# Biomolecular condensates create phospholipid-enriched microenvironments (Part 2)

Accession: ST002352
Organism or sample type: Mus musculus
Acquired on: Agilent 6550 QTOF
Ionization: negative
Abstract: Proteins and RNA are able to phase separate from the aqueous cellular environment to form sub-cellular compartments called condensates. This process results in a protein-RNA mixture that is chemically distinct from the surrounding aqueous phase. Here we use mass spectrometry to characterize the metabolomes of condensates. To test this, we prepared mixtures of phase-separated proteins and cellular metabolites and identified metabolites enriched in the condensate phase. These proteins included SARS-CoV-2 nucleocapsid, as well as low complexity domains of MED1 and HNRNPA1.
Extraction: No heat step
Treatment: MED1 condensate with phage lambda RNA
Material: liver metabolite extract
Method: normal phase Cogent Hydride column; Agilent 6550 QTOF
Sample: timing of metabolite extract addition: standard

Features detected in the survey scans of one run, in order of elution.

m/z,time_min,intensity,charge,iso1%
657.023,1.76,1.3e4,-,-
715.026,1.76,1.3e4,-,-
226.002,1.76,1.2e4,-,-
757.023,1.76,1.2e4,-,-
763.025,1.76,1.2e4,-,-
753.026,1.76,1.2e4,-,-
729.023,1.76,1.1e4,-,-
512.015,1.76,1.1e4,-,-
809.028,1.76,1.1e4,-,-
458.015,1.76,9.5e3,-,-
230.992,1.78,4.4e4,-,-
320.994,1.78,2.5e4,-,-
293.000,1.78,1.6e4,-,-
844.330,1.78,1.4e4,-,-
827.213,1.78,1.4e4,-,-
330.996,1.78,1.4e4,-,-
711.023,1.78,1.3e4,-,-
691.020,1.78,1.3e4,-,-
785.028,1.78,1.2e4,-,-
807.027,1.78,1.2e4,-,-
813.025,1.78,1.2e4,-,-
743.024,1.78,1.2e4,-,-
747.026,1.78,1.1e4,-,-
514.017,1.78,1.1e4,-,-
735.024,1.78,1.1e4,-,-
815.026,1.78,1.1e4,-,-
304.008,1.78,1.1e4,-,-
851.028,1.78,1.1e4,-,-
775.026,1.78,1.1e4,-,-
761.025,1.80,1.2e4,-,-
771.027,1.80,1.1e4,-,-
799.024,1.80,1.1e4,-,-
787.025,1.81,1.1e4,-,-
637.090,1.83,1.8e4,-,-
333.003,1.83,1.2e4,-,-
237.000,1.83,1.2e4,-,-
140.984,1.85,2.7e4,-,-
689.013,1.85,1.9e4,-,-
270.947,1.85,1.5e4,-,-
272.944,1.85,1.4e4,-,-
447.009,1.85,1.3e4,-,-
1036.003,1.85,1.2e4,-,-
572.020,1.85,1.1e4,-,-
801.026,1.85,1.1e4,-,-
835.029,1.85,1.0e4,-,-
674.039,1.86,3.8e4,-,-
126.905,1.86,2.0e4,-,-
144.003,1.86,1.9e4,-,-
590.149,1.86,1.5e4,-,-
577.015,1.86,1.4e4,-,-
524.016,1.86,1.2e4,-,-
183.005,1.86,1.1e4,-,-
607.132,1.88,3.7e4,-,-
361.997,1.88,3.6e4,-,-
267.012,1.88,3.3e4,-,-
121.029,1.88,3.0e4,-,-
389.010,1.88,2.9e4,-,-
85.029,1.88,2.9e4,-,-
287.051,1.88,2.1e4,-,-
355.004,1.88,1.9e4,-,-
198.994,1.88,1.6e4,-,-
453.005,1.88,1.6e4,-,-
288.997,1.88,1.6e4,-,-
605.017,1.88,1.5e4,-,-
182.989,1.88,1.5e4,-,-
247.001,1.88,1.5e4,-,-
421.006,1.88,1.5e4,-,-
390.017,1.88,1.4e4,-,-
687.019,1.88,1.4e4,-,-
348.002,1.88,1.3e4,-,-
448.018,1.88,1.3e4,-,-
215.000,1.88,1.2e4,-,-
749.024,1.88,1.2e4,-,-
207.000,1.88,1.2e4,-,-
220.003,1.88,1.1e4,-,-
827.031,1.88,1.1e4,-,-
759.027,1.88,1.1e4,-,-
717.021,1.88,1.1e4,-,-
279.013,1.88,1.1e4,-,-
460.013,1.88,1.0e4,-,-
351.044,1.90,4.4e4,-,-
252.015,1.90,3.9e4,-,-
83.014,1.90,2.6e4,-,-
660.040,1.90,2.3e4,-,-
449.099,1.90,2.2e4,-,-
254.998,1.90,2.0e4,-,-
234.997,1.90,2.0e4,-,-
41.002,1.90,1.6e4,-,-
298.017,1.90,1.6e4,-,-
551.015,1.90,1.6e4,-,-
429.007,1.90,1.6e4,-,-
331.035,1.90,1.5e4,-,-
101.024,1.90,1.4e4,-,-
394.011,1.90,1.4e4,-,-
699.023,1.90,1.4e4,-,-
698.021,1.90,1.2e4,-,-
222.997,1.90,1.1e4,-,-
552.016,1.90,1.1e4,-,-
480.016,1.90,1.1e4,-,-
236.003,1.91,1.4e4,-,-
389.053,1.91,1.3e4,-,-
498.018,1.91,1.2e4,-,-
244.986,1.93,3.6e4,-,-
245.005,1.93,2.9e4,-,-
238.985,1.93,2.6e4,-,-
435.083,1.93,2.2e4,-,-
313.002,1.93,1.9e4,-,-
265.148,1.93,1.9e4,-,-
326.024,1.93,1.8e4,-,-
211.027,1.93,1.3e4,-,-
539.015,1.93,1.3e4,-,-
356.012,1.93,1.1e4,-,-
180.000,1.93,1.1e4,-,-
606.023,1.93,1.0e4,-,-
544.017,1.93,9.9e3,-,-
472.026,1.95,1.5e4,-,-
236.997,1.95,1.5e4,-,-
365.008,1.95,1.5e4,-,-
304.024,1.95,1.4e4,-,-
307.079,1.95,1.4e4,-,-
314.014,1.95,1.3e4,-,-
603.017,1.95,1.2e4,-,-
696.026,1.95,1.1e4,-,-
196.905,1.96,2.5e4,-,-
192.912,1.96,2.0e4,-,-
300.015,1.96,1.6e4,-,-
206.015,1.96,1.1e4,-,-
398.015,1.96,1.1e4,-,-
410.009,1.96,1.1e4,-,-
490.019,1.96,1.0e4,-,-
209.935,1.98,3.4e4,-,-
272.883,1.98,2.4e4,-,-
675.033,1.98,1.9e4,-,-
447.018,1.98,1.7e4,-,-
661.031,1.98,1.5e4,-,-
213.880,1.98,1.4e4,-,-
474.022,1.98,1.3e4,-,-
396.013,1.98,1.2e4,-,-
496.017,1.98,1.1e4,-,-
510.018,1.98,1.0e4,-,-
417.008,2.00,2.5e4,-,-
561.489,2.00,1.7e4,-,-
262.997,2.00,1.4e4,-,-
211.932,2.00,1.3e4,-,-
506.016,2.00,1.2e4,-,-
444.013,2.00,1.1e4,-,-
645.087,2.01,2.3e4,-,-
212.981,2.01,1.9e4,-,-
455.010,2.01,1.8e4,-,-
200.989,2.01,1.7e4,-,-
387.005,2.01,1.6e4,-,-
508.039,2.01,1.4e4,-,-
497.016,2.01,1.4e4,-,-
479.010,2.01,1.4e4,-,-
676.033,2.01,1.3e4,-,-
557.017,2.01,1.3e4,-,-
488.017,2.01,1.2e4,-,-
679.023,2.01,1.2e4,-,-
534.016,2.01,1.2e4,-,-
408.014,2.01,1.1e4,-,-
478.015,2.01,1.0e4,-,-
767.027,2.01,9.9e3,-,-
244.989,2.03,4.0e4,-,-
204.993,2.03,2.0e4,-,-
225.001,2.03,1.6e4,-,-
397.005,2.03,1.5e4,-,-
312.010,2.03,1.3e4,-,-
300.010,2.03,1.3e4,-,-
332.012,2.03,1.2e4,-,-
484.014,2.03,1.2e4,-,-
280.008,2.03,1.2e4,-,-
442.012,2.03,1.2e4,-,-
335.061,2.03,1.2e4,-,-
550.019,2.03,1.2e4,-,-
234.012,2.03,1.1e4,-,-
580.023,2.03,1.1e4,-,-
443.011,2.05,1.4e4,-,-
364.008,2.05,1.3e4,-,-
320.005,2.05,1.3e4,-,-
402.009,2.05,1.3e4,-,-
470.014,2.05,1.2e4,-,-
653.022,2.05,1.2e4,-,-
512.019,2.05,1.1e4,-,-
494.018,2.05,1.1e4,-,-
450.014,2.05,1.1e4,-,-
504.015,2.05,1.1e4,-,-
430.017,2.05,1.1e4,-,-
464.016,2.05,1.1e4,-,-
783.028,2.05,1.0e4,-,-
318.008,2.05,1.0e4,-,-
612.021,2.05,1.0e4,-,-
532.019,2.05,1.0e4,-,-
426.999,2.06,1.8e4,-,-
659.057,2.06,1.8e4,-,-
297.001,2.06,1.5e4,-,-
329.154,2.06,1.4e4,-,-
360.004,2.06,1.3e4,-,-
466.016,2.06,1.3e4,-,-
631.087,2.06,1.2e4,-,-
246.997,2.06,1.2e4,-,-
